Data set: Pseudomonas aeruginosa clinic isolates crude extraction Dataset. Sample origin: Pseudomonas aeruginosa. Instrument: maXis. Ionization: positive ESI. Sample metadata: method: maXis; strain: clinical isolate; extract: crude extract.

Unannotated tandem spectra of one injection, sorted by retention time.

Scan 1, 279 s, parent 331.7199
strong (>30%): 110.0662 116.0683 163.9597 175.0680 193.9391 195.1153 219.9355 235.1109 236.1148 247.0751 251.0557 251.1427 261.2228 268.0663 273.1599 275.0858 276.8993 279.1368 281.0409 290.0044 293.1324 312.2166

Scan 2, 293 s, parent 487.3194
strong (>30%): 244.1630
medium (5-30%): 230.1474 242.1481 245.1661 260.1560
weak (<5%): 159.0638 231.1509 243.1503 244.1287 246.1698 258.1387 258.1762 259.1438 261.1588 410.8289 428.8500

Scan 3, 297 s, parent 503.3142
strong (>30%): 244.1632 260.1575
medium (5-30%): 242.1474 245.1666 261.1611
weak (<5%): 136.1431 144.0026 200.9202 211.0845 243.1511 246.1434 246.1713 258.1418 258.1790 259.1426 259.1819 321.2012 407.1288

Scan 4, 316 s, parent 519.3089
strong (>30%): 244.1625 260.1568
medium (5-30%): 245.1643 258.1811 261.1607 274.1757
weak (<5%): 111.8991 228.8499 233.0819 246.1664 258.1445 259.1766 262.1605 267.1487 275.0819 289.1007 300.1552 350.9229 363.7514 438.8329 480.1589 497.1257

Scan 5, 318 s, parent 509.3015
strong (>30%): 266.1446
medium (5-30%): 90.9784 244.1610 245.1682 247.1723 260.1573 267.1455 268.1512 270.1738 284.1526 298.1358 339.2133 448.9785 486.2320
weak (<5%): 263.8785 265.0980 291.0554 314.8488 345.3449 378.9948 402.4886 425.1206

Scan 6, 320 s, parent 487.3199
strong (>30%): 244.1625
medium (5-30%): 118.9545 120.1594 212.0825 242.1460 245.1677 258.1770 260.1581 266.9017 316.8496 323.0187 331.1195 332.8587 342.8434 368.8734 378.1125 392.8066 392.8321 393.8248 394.8120 410.8332 428.8433

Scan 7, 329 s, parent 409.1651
strong (>30%): 321.2023 339.2116 409.1631
medium (5-30%): 122.1143 172.0676 211.7652 251.1282 260.1546 268.0989 286.2062 292.8926 297.8886 317.0940 322.2045 334.1195 334.8508 338.0869 340.2032 341.2238 350.8662 352.8580 357.2202

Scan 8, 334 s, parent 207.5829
strong (>30%): 103.0264 115.9625 122.9554 125.9889 132.0399 134.0554 136.8541 146.0563 153.9501 156.9715 158.9668 168.0060 174.9857 175.9372 176.9741 176.9919 185.0422 186.9603 189.1356 190.9398 202.0157 206.0143

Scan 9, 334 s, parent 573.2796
strong (>30%): 260.1528 298.1335 299.1305
medium (5-30%): 111.8907 116.0696 153.1195 162.0728 211.1405 216.1935 217.1334 288.2846 308.9020 310.1408 310.2596 311.1223 311.2682 313.1425 314.1081 314.2047 369.0856 441.0398 466.3774

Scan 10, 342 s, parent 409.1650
strong (>30%): 339.2100 409.1663
medium (5-30%): 95.0857 159.0622 213.8864 231.0941 236.9605 292.9127 316.1136 316.8453 321.2063 322.2064 322.3018 334.8499 340.2152 350.9825 351.0831 357.2199 359.2209 362.3453 370.8712 377.1616

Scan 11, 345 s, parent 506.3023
strong (>30%): 506.3005
medium (5-30%): 210.0727 211.0800 212.0907 213.0916 237.0941 251.1088 277.2092 294.1747 295.2201 296.2190 370.8786 449.2322 491.2812
weak (<5%): 197.0777 224.1651 250.1005 357.1129 388.8817 409.1661 434.2112 442.1475

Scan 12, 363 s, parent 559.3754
strong (>30%): 272.1924 288.1877 298.2090
medium (5-30%): 270.1785 271.1828 273.1978 284.1960 286.2067 289.1921 299.2101
weak (<5%): 215.1332 256.1300 260.1529 274.1747 275.1770 285.1943 286.1746 287.1759 287.2117 300.1940 369.1964 391.1397

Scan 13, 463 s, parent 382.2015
strong (>30%): 273.0226
medium (5-30%): 129.0496 131.0874 191.0663 191.1790 237.1090 245.0224 248.0612 251.0421 252.0779 255.1175 263.0391 271.0970 274.0238 283.6981 291.0350 303.0569 325.1564 328.8828 337.0892 339.2117 341.1623

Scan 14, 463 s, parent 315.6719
strong (>30%): 112.9937 153.0605 167.9415 174.0492 175.0561 185.0059 186.0897 188.0651 189.0738 199.1002 203.0574 248.2179 261.8533 263.9173 267.9035 283.1924 283.8388 285.1619 286.1680 296.1951 312.7032 313.1651

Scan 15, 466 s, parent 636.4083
strong (>30%): 495.3918 496.3949
medium (5-30%): 226.1742 239.2313 380.1720 497.3988 618.3905
weak (<5%): 121.1010 183.1322 257.1657 293.7253 306.1387 313.2652 326.3627 327.2292 432.8905 473.0549 487.4696 488.4406 571.2991 619.4167 633.3593

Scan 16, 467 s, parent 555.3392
strong (>30%): 357.1785 409.2823 537.3354 555.3383
medium (5-30%): 153.1245 211.0781 211.1218 239.1509 242.1468 244.1592 268.1673 270.1785 271.1770 272.1937 286.1781 358.1754 385.2066 410.2841 411.1936 538.3349 539.3216 553.3218

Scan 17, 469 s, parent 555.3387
strong (>30%): 537.3322 538.3362 555.3360
medium (5-30%): 155.1379 175.1815 185.0862 211.1242 242.1429 258.1425 272.1949 273.1956 296.1973 298.2130 357.1771 409.2800 410.2840 439.2222 535.3248 539.3447 541.3721 541.4352 553.3265

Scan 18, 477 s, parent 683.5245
strong (>30%): 353.2600
medium (5-30%): 136.8472 153.1269 167.0766 169.0957 190.1299 200.8385 211.0769 299.1842 352.2357 354.2611 360.8551 410.2834 430.1470 462.9088 503.4208 514.1750 514.7841 526.8265 527.1096 612.7351 650.3350

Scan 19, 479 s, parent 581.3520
strong (>30%): 581.3499
medium (5-30%): 173.0841 187.0542 239.1548 270.1730 286.1714 296.1983 304.2538 314.1994 326.2441 368.8602 380.2272 384.0766 385.2094 435.2950 436.2927 439.7166 563.3475 564.3347 565.3611 578.3456 579.3779

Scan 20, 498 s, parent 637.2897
strong (>30%): 581.2262 637.2885
medium (5-30%): 173.0134 227.1200 260.1581 261.1649 286.1752 296.1903 308.1910 325.1948 337.0085 371.1481 393.0763 397.2701 445.3864 504.3004 525.1664 526.1718 582.2303 583.2277 584.2436 619.3950

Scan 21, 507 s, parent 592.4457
strong (>30%): 295.1870 313.1956 331.2068
medium (5-30%): 296.1902 314.1996 332.2087 572.4785
weak (<5%): 315.2337 333.2061 333.2395 334.2322 339.0629 349.2180 449.2063 451.1911 466.2164 466.7398 467.2371 549.2865 551.4229 561.3314 577.3649

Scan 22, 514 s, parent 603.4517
strong (>30%): 321.2005 339.2119 340.2132 357.2227
medium (5-30%): 189.1575 191.1377 211.0740 227.1247 288.1917 292.1491 320.1865 322.2074 331.6988 338.8769 339.2562 341.2140 346.7769 359.1493 466.2518 564.3431 565.3510 601.3270

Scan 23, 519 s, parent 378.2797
strong (>30%): 112.0251 223.0417 245.1526
medium (5-30%): 130.9956 179.1790 208.1345 226.0571 236.0612 237.0953 245.2217 254.1538 257.1337 269.9127 294.8991 315.0571 323.2135 334.1522 341.2316 345.2230 359.2362 368.7570 378.2749

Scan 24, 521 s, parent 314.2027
strong (>30%): 175.0582 188.0682 202.0775 314.2029
medium (5-30%): 130.0578 146.0579 149.0586 160.1037 162.9502 186.0482 186.9155 189.0699 192.9487 199.0701 204.1074 212.9188 214.0813 249.9665 253.1369 260.1181 275.0973 291.0418

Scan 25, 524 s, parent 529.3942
strong (>30%): 529.3950
medium (5-30%): 131.0737 171.7859 244.1625 259.0478 259.1886 260.1584 270.1820 273.2180 274.1739 276.1573 284.2679 291.0927 328.2339 398.1904 402.9316 416.6859 438.8120 464.0093 484.3040 495.3666 509.3424

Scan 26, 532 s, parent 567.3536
strong (>30%): 277.1696 327.1523
medium (5-30%): 226.9419 278.1740 279.1841 286.1687 288.1815 313.1725 314.1950 328.1539 329.1623 419.2126
weak (<5%): 170.1475 180.1121 278.2768 308.3639 325.2066 371.1472 385.2274 414.1643 436.7062 494.8267

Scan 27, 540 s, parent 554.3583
strong (>30%): 552.4276 554.3567
medium (5-30%): 123.0745 155.1370 188.1003 217.1422 265.1626 265.9699 274.1689 274.1974 286.2163 288.1726 302.2022 303.1469 491.3198 507.7053 551.3380 551.3455 551.3754 552.3055 552.3544 552.3868

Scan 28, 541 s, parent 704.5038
strong (>30%): 563.4871 564.4946
medium (5-30%): 103.1153 158.9632 212.0899 213.1336 225.2135 226.9468 242.1571 310.7786 321.2765 325.2748 362.9114 412.8214 423.1012 443.2146 506.2990 521.7756 563.5734 565.4894 701.4053 702.4082

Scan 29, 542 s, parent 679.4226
strong (>30%): 537.4667 679.4263
medium (5-30%): 101.0534 184.0710 197.0650 242.1416 244.1639 245.2467 296.2225 298.2216 325.2354 329.2305 335.2075 379.2621 444.7737 466.3559 505.3385 511.2280 538.4708 545.1906 603.3574 634.5503

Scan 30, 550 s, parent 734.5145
strong (>30%): 575.4895 576.4908 590.5075
medium (5-30%): 184.0664 313.2650 319.2512 577.4915 589.5031 591.5092
weak (<5%): 113.0910 152.1488 239.2289 264.2299 282.2715 306.2712 338.2771 454.2897 478.2921 488.7660 592.5133 716.4962 732.4142
